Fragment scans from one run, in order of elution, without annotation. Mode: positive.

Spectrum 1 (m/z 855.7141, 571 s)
59.0635/0.21 184.0765/0.17 185.0784/0.07 770.6202/0.37 770.6526/0.63 796.5809/0.07 819.5863/0.07 819.6125/0.14 838.6670/0.07 855.7097/1.00

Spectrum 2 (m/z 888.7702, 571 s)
203.1773/0.05 277.2194/0.08 521.4507/0.04 575.4978/0.29 576.4996/0.02 577.5261/0.37 589.4775/0.26 591.5019/0.29 597.5019/0.07 615.4912/0.43 743.6068/0.02 853.7143/0.03 871.7344/0.31 888.7631/1.00

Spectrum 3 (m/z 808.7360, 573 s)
88.1130/0.25 100.1120/0.09 184.0720/1.00 523.4810/0.15 549.4761/0.15 577.4899/0.16 577.5187/0.10 579.5047/0.11 603.5319/0.32 625.5083/0.33 625.5696/0.05 749.5148/0.44 757.5954/0.90

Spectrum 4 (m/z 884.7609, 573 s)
184.0728/0.05 275.2046/0.02 313.2752/0.03 339.2940/0.03 549.4838/0.07 573.4868/0.48 575.5022/1.00 587.4689/0.03 611.4774/0.08 625.5136/0.08 783.6025/0.05 867.7075/0.45

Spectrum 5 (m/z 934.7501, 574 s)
88.1138/0.18 184.0795/0.14 339.2896/0.23 613.5065/0.14 623.4975/1.00 625.5308/0.40 633.4931/0.19 633.5215/0.53 731.4164/0.16 770.6386/0.56 874.5862/0.21 874.7052/0.13 899.7590/0.22 899.8077/0.13

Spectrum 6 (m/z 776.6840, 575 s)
88.1146/0.07 264.2671/0.10 479.4088/0.11 502.3929/0.04 502.4973/0.04 503.4102/0.23 553.5126/0.05 575.5057/0.29 603.5215/0.04 716.4627/0.20 758.7178/0.07 758.7367/0.13 758.7571/0.04 776.6766/1.00

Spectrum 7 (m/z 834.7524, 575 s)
88.1131/0.13 184.0732/0.05 523.4660/0.09 549.4809/0.07 575.4898/0.02 575.5045/0.04 577.5032/0.02 577.5250/0.02 603.5370/0.13 774.5054/0.03 775.5858/0.04 817.6967/0.03 817.7212/0.03 834.7420/1.00

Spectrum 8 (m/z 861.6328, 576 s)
88.1143/0.07 89.1136/0.01 478.3334/0.01 550.5003/0.05 562.4644/0.01 573.4904/0.02 575.5107/0.04 576.5034/0.07 576.5349/0.02 601.5221/0.03 602.5105/0.08 760.5967/0.02 801.4209/0.05 861.6376/1.00

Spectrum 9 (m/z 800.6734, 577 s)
184.0765/0.03 501.3892/0.24 527.4055/0.30 577.5167/1.00 699.4808/0.06 800.6841/0.84

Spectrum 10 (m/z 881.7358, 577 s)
59.0618/0.04 59.0823/0.01 184.0711/0.03 796.6041/0.05 796.6380/0.10 796.6653/0.13 821.5627/0.02 821.6213/0.06 823.6718/0.05 881.7280/1.00

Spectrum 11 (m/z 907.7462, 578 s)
59.0625/0.07 311.2409/0.03 822.6512/0.15 822.6877/0.09 907.7426/1.00

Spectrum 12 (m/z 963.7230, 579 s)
88.1122/0.02 291.2318/0.13 329.2493/0.01 347.2641/0.02 655.4873/0.10 821.6586/0.03 963.7238/1.00

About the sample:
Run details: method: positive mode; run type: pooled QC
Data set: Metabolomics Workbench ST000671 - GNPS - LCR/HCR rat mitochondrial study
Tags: Metabolomics Workbench, ST000671, MS analysis
